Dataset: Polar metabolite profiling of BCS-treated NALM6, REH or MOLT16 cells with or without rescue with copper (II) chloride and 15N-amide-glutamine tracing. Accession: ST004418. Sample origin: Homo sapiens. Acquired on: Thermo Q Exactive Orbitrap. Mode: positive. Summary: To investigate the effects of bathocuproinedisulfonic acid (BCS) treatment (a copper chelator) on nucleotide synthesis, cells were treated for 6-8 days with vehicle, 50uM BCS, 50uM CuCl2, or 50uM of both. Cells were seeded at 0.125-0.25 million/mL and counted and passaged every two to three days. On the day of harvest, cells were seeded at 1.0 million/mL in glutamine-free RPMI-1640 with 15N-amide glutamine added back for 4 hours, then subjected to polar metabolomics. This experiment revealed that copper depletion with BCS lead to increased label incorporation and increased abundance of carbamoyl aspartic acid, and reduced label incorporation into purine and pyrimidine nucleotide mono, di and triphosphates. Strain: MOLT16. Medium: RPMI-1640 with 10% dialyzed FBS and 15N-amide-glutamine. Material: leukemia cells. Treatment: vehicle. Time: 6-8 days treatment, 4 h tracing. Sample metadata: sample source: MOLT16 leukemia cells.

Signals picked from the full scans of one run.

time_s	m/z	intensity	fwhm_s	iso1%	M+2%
567	336.089	3.8e6	19	10	-
567	174.040	3.7e6	20	7	-
567	210.061	3.6e6	14	7	-
567	322.075	3.1e6	19	12	-
567	188.056	2.6e6	13	8	-
567	199.022	2.4e6	13	-	-
567	166.071	1.9e6	14	-	-
567	303.081	1.5e6	12	11	-
567	232.042	1.4e6	14	-	-
567	104.071	1.2e6	17	-	-
567	375.039	1.0e6	26	-	-
568	347.071	2.6e7	12	13	3
568	257.076	1.5e7	10	10	2
568	329.060	9.4e6	10	14	3
568	191.067	9.2e6	12	6	-
568	383.038	8.1e6	16	13	3
568	239.066	4.7e6	10	11	-
568	276.070	2.6e6	16	10	-
568	382.041	2.3e6	14	-	-
568	339.102	1.6e6	15	11	-
568	231.061	1.3e6	10	-	-
568	399.011	1.2e6	16	-	-
568	364.097	1.1e6	12	-	-
568	351.042	1.1e6	13	-	-
568	264.071	1.0e6	17	-	-
570	294.081	9.6e6	10	10	2
570	224.076	7.3e6	10	8	-
570	250.091	5.7e6	13	9	-
570	290.097	1.5e6	12	13	-
570	274.103	1.1e6	25	14	-
571	302.097	1.2e6	17	-	-
573	131.053	8.6e6	9	-	-
573	508.110	2.3e6	9	-	-
573	369.052	1.2e6	10	-	-
574	148.061	2.8e8	15	6	1
574	102.055	1.4e7	12	5	-
574	106.050	6.3e6	23	-	-
574	136.064	2.6e6	15	-	-
574	131.034	1.2e6	15	-	-
576	154.074	8.6e6	15	-	-
577	106.050	6.7e6	9	-	-
577	247.092	2.9e6	6	-	-
577	185.092	2.3e6	6	-	-
577	149.058	1.6e6	15	-	-
577	76.039	1.3e6	16	-	-
579	184.081	1.0e6	16	-	-
580	216.063	3.4e6	13	8	-
580	206.055	2.3e6	16	-	-
580	125.000	1.7e6	17	-	-
580	149.023	1.3e6	647	-	-
580	110.057	1.1e6	16	-	-
581	184.074	2.3e8	19	6	1
581	180.087	6.0e6	23	8	-
581	367.138	3.8e6	12	11	-
584	162.076	1.9e7	23	7	1
584	262.050	5.8e6	20	-	-
584	399.143	4.6e6	17	16	9
584	144.066	2.4e6	17	-	-
586	88.039	1.5e6	6	-	-
586	350.070	1.3e6	17	15	-
587	220.081	1.6e6	13	9	-
587	74.097	1.2e6	57	-	-
589	148.073	1.9e7	12	-	-
589	263.086	1.3e7	13	10	1
589	131.047	4.2e6	13	-	-
589	88.039	2.6e6	10	-	-
590	134.045	2.0e7	13	4	1
590	139.055	1.8e6	13	-	-
590	116.034	1.3e6	13	-	-
592	688.130	1.2e6	13	34	11
593	376.097	1.1e6	18	-	-
593	306.074	1.0e6	13	16	-
595	505.070	5.3e7	15	20	8
595	508.073	8.9e6	15	18	8
596	120.066	3.0e6	9	-	-
596	527.052	2.2e6	18	-	-
596	419.081	1.6e6	16	18	-
597	321.091	1.1e7	18	-	-
597	322.088	3.0e6	13	12	-
597	261.071	1.7e6	16	12	-
597	173.021	1.3e6	15	-	-
600	477.080	1.3e7	20	20	3
600	275.087	6.4e6	48	10	-
600	459.070	3.1e6	35	-	-
603	250.091	6.0e6	19	10	-
606	428.035	1.8e6	20	12	7
606	166.063	1.6e6	15	-	-
611	120.066	6.9e6	15	-	-
611	608.089	3.4e6	16	42	11
611	166.077	1.4e6	19	-	-
612	258.109	8.1e6	6	-	-
612	131.047	4.9e6	6	-	-
612	185.092	2.7e6	6	-	-
612	132.066	2.4e6	6	-	-
612	249.107	2.0e6	6	-	-
612	247.092	1.8e6	6	-	-
612	149.077	1.7e6	6	-	-
612	203.067	1.5e6	6	-	-
613	166.071	3.4e8	20	6	1
613	320.107	5.9e6	16	12	3
613	167.068	1.4e6	19	-	-
613	74.097	1.3e6	251	-	-
615	130.050	1.3e7	16	12	-
615	120.066	7.2e6	12	4	-
615	230.065	1.9e6	17	12	-
615	204.087	1.3e6	16	-	-
615	177.087	1.0e6	28	-	-
616	239.066	2.6e6	22	16	-
616	320.060	1.2e6	28	14	-
616	431.092	1.0e6	16	18	-
618	293.097	1.3e7	15	11	2
619	303.081	1.4e6	23	14	-
621	451.119	1.8e6	16	22	-
621	304.065	1.5e6	25	11	-
621	236.076	9.8e5	22	-	-
621	319.076	9.6e5	41	-	-
622	210.061	1.4e7	15	7	2
622	192.051	1.2e7	16	7	1
622	191.067	6.8e6	17	7	-
622	233.026	5.5e6	13	7	-
622	174.040	3.5e6	17	7	-
622	322.075	3.1e6	20	11	-
622	231.097	1.6e6	25	10	-
622	377.081	1.4e6	19	15	-
622	266.086	1.2e6	41	-	-
624	329.060	5.3e6	13	13	-
624	350.070	3.4e6	28	13	-
624	208.045	1.8e6	20	-	-
624	278.086	1.5e6	38	13	-
624	276.070	1.3e6	25	-	-
624	332.060	1.2e6	29	17	-
624	164.056	1.2e6	12	-	-
624	351.042	1.2e6	13	15	-
624	368.081	1.2e6	31	14	-
624	213.048	1.2e6	16	-	-
625	291.081	3.5e6	15	11	-
625	390.063	1.2e6	35	-	-
625	307.076	1.0e6	16	-	-
627	142.027	1.3e6	16	-	-
628	367.097	1.1e6	65	16	-
630	204.050	6.5e6	13	8	-
630	168.029	1.1e6	13	-	-
631	231.011	1.0e7	13	7	2
631	337.087	2.4e6	29	-	-
631	226.056	1.7e6	12	-	-
631	244.045	1.6e6	18	-	-
632	296.096	2.4e6	23	11	-
632	314.107	2.1e6	13	11	-
632	402.086	1.3e6	6	-	-
635	263.123	3.0e6	13	10	-
640	339.102	1.3e6	60	13	-
649	347.071	8.3e6	27	13	2
650	369.052	3.7e6	15	14	3
653	489.085	1.1e6	15	18	7
658	391.097	2.7e6	16	15	9
659	261.071	1.1e6	19	11	-
661	340.086	9.5e6	21	11	3
661	250.092	3.5e6	24	10	-
662	348.055	2.3e6	15	12	-
662	313.066	1.5e6	16	15	-
663	210.061	1.5e7	12	6	1
663	349.086	1.1e6	22	12	-
665	304.065	1.5e6	16	17	-
666	737.992	3.7e6	15	34	29
666	570.998	3.1e6	16	28	23
666	405.008	1.5e6	16	-	-
666	584.088	1.3e6	15	26	-
668	508.003	1.7e7	16	12	5
668	529.972	6.2e6	16	25	19
668	226.056	4.1e6	15	8	-
669	365.081	3.1e7	23	13	3
669	231.011	4.7e6	28	7	-
669	334.089	1.2e6	13	14	-
672	136.062	2.3e6	53	6	-
675	387.063	1.1e6	40	15	-
683	247.055	3.5e6	13	8	3
688	242.641	1.2e6	16	28	-
690	305.097	2.4e6	13	10	-
690	327.079	1.3e6	13	12	-
694	230.027	1.3e6	33	7	-
696	229.045	1.9e6	27	9	-
702	236.124	9.9e5	21	11	-
703	377.081	1.4e6	16	15	6
703	346.087	1.0e6	18	11	-
705	216.050	1.2e6	13	10	-
705	260.039	1.2e6	12	10	-
706	364.098	1.2e7	13	13	3
711	190.035	4.3e6	45	-	-
712	247.056	3.8e6	18	9	-
712	225.072	3.8e6	42	7	-
712	307.076	3.3e6	13	10	-
712	208.045	2.4e6	59	-	-
712	253.103	1.3e6	43	9	-
715	366.065	7.1e6	18	12	3
715	123.041	1.3e6	16	11	17
715	195.026	1.1e6	13	10	14
717	162.076	5.2e6	21	7	-
718	180.087	6.8e6	59	-	-
718	388.047	1.0e6	18	14	-
720	322.076	3.6e6	18	12	2
